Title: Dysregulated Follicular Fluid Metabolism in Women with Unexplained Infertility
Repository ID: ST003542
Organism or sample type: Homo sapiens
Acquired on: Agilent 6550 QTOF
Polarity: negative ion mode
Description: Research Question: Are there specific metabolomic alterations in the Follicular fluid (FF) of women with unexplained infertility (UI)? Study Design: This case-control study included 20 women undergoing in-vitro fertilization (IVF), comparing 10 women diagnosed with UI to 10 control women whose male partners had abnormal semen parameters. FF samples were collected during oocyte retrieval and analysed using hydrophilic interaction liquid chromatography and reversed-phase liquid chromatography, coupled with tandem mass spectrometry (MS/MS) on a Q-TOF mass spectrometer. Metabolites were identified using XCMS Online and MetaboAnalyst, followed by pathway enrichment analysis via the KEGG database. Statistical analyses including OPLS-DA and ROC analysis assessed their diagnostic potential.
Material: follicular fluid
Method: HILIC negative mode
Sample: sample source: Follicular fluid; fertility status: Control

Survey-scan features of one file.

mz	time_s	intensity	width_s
134.9743	981	1.2e3	55
116.0359	984	1.2e5	26
281.0685	984	3.2e4	22
194.9038	984	2.8e3	60
218.9886	984	2.0e3	55
116.9940	984	1.7e3	38
204.9873	984	1.7e3	25
134.8919	987	1.4e4	99
258.9193	987	5.2e3	110
242.9879	987	1.2e3	31
228.9886	987	1.2e3	55
339.0141	992	1.4e4	20
343.0086	992	2.7e3	20
158.9783	992	2.6e3	24
172.9912	992	1.5e3	36
128.8911	996	2.4e4	17
132.8832	996	9.7e3	13
169.8323	996	1.4e3	55
177.9023	996	1.3e3	23
276.9308	996	1.2e3	94
198.9532	999	5.6e3	33
153.8674	999	2.7e3	67
155.8638	999	1.9e3	51
297.8217	999	1.4e3	16
197.9567	1002	1.7e3	23
356.9916	1002	1.4e3	59
196.8767	1002	1.2e3	17
174.9547	1005	2.3e4	38
164.9257	1005	5.4e3	48
134.8652	1005	3.7e3	21
130.9648	1005	3.3e3	31
375.0490	1005	1.5e3	24
161.8409	1008	2.1e4	18
159.8439	1008	1.8e4	21
491.1924	1008	8.7e3	15
166.9228	1008	2.3e3	44
163.8384	1009	1.1e4	20
165.8359	1009	4.8e3	17
330.9180	1009	1.4e3	39
166.8331	1011	9.2e3	22
160.8412	1017	2.0e5	23
162.8383	1017	1.9e5	23
164.8352	1017	5.5e4	26
158.8453	1019	9.6e3	112
170.8322	1027	1.2e5	32
176.8248	1027	1.1e4	32
168.8351	1028	7.2e4	32
308.6928	1028	2.7e3	12
306.6961	1028	2.5e3	14
304.6987	1028	2.2e3	12
154.9313	1028	1.5e3	14
440.5628	1028	1.4e3	12
444.5575	1029	2.1e3	12
178.8227	1029	1.3e3	35
174.8272	1030	4.1e4	35
173.8297	1030	5.6e3	35
442.5594	1030	2.2e3	14
222.8415	1030	1.4e3	28
175.8268	1031	2.1e3	25
220.8440	1041	2.7e3	95
176.0431	1052	1.5e3	111
261.8128	1052	1.2e3	87
258.8177	1055	1.8e3	111
223.8380	1058	3.7e3	138
182.9534	1058	1.3e3	79
175.0418	1062	1.1e4	121
186.8724	1062	1.6e3	123
222.8415	1062	1.4e3	27
247.0397	1065	3.3e3	91
249.0366	1066	1.3e3	81
217.8479	1067	2.2e3	114
255.8208	1068	2.0e4	141
259.8147	1068	7.0e3	139
222.8426	1074	1.7e3	30
256.8206	1078	1.7e3	117
257.8177	1079	2.0e4	141
221.8412	1079	1.7e4	145
219.8442	1080	2.7e4	145
184.8750	1080	4.0e3	118
253.8255	1080	1.4e3	108
132.8683	1080	1.3e3	24
306.9365	1084	1.2e3	102
312.8810	1088	1.2e3	45
220.8453	1089	2.3e3	16
144.8685	1100	1.5e4	115
146.8655	1100	1.4e4	117
148.8624	1105	5.5e3	113
228.9593	1105	1.2e3	100
222.8404	1109	1.5e3	35
230.9548	1110	1.7e3	81
220.8438	1112	1.8e3	42
184.9495	1112	1.6e3	101
130.8877	1126	2.8e3	101
128.8907	1131	2.8e3	100
178.9763	1131	1.8e3	194
262.7830	1133	1.3e3	56
150.8593	1134	1.2e3	22
172.9575	1134	1.2e3	22
132.8849	1136	1.3e3	107
263.8524	1136	1.2e3	37
136.8631	1141	1.3e3	45
312.8804	1146	2.7e3	25
482.1018	1146	2.1e3	7
314.8781	1146	2.0e3	14
179.8396	1149	1.5e3	71
207.8354	1150	4.0e3	156
304.0540	1150	1.6e3	12
203.0811	1152	7.3e3	72
125.8721	1152	2.6e3	151
205.8381	1154	4.5e3	162
116.0351	1154	3.9e3	86
305.0470	1154	2.8e3	86
141.8900	1154	1.2e3	39
201.1019	1155	3.4e3	70
161.8460	1155	2.5e3	144
116.0491	1156	3.3e3	74
245.0923	1157	9.6e4	73
223.8372	1157	1.4e3	22
303.0501	1158	8.0e3	90
203.7979	1158	2.3e3	190
163.8423	1159	2.0e3	157
247.0974	1162	1.3e3	83
354.9926	1168	2.3e3	61
356.9892	1169	1.6e3	60
413.6481	1170	3.6e3	136
124.8900	1173	1.2e3	52
209.8329	1177	1.5e3	55
159.8586	1180	2.1e3	179
127.8691	1180	1.9e3	144
409.6549	1181	1.9e3	132
409.6515	1199	1.2e3	18
215.8682	1205	1.3e3	61
223.8352	1211	1.3e3	69
209.8325	1211	1.2e3	46
177.8439	1217	1.4e3	154
124.8905	1217	1.3e3	105
415.6453	1220	2.5e3	127
317.0570	1229	1.5e3	50
411.6513	1242	3.4e3	134
144.9650	1268	1.6e3	31
141.8686	1269	1.2e3	184
154.8990	1283	4.1e3	176
223.8340	1283	1.7e3	63
216.9275	1287	1.2e3	13
144.9654	1298	1.5e3	42
170.8921	1302	1.4e3	43
154.9265	1303	4.7e3	38
161.8433	1303	1.3e3	6
208.8662	1313	1.3e3	42
154.9262	1316	6.0e3	15
144.9655	1330	1.2e3	32
154.9221	1332	5.9e3	12
203.7992	1332	1.6e3	8
198.9131	1334	2.0e3	24
230.8467	1349	1.4e3	38
303.0512	1349	1.3e3	21
156.9238	1356	2.5e3	82
154.9225	1362	5.7e3	17
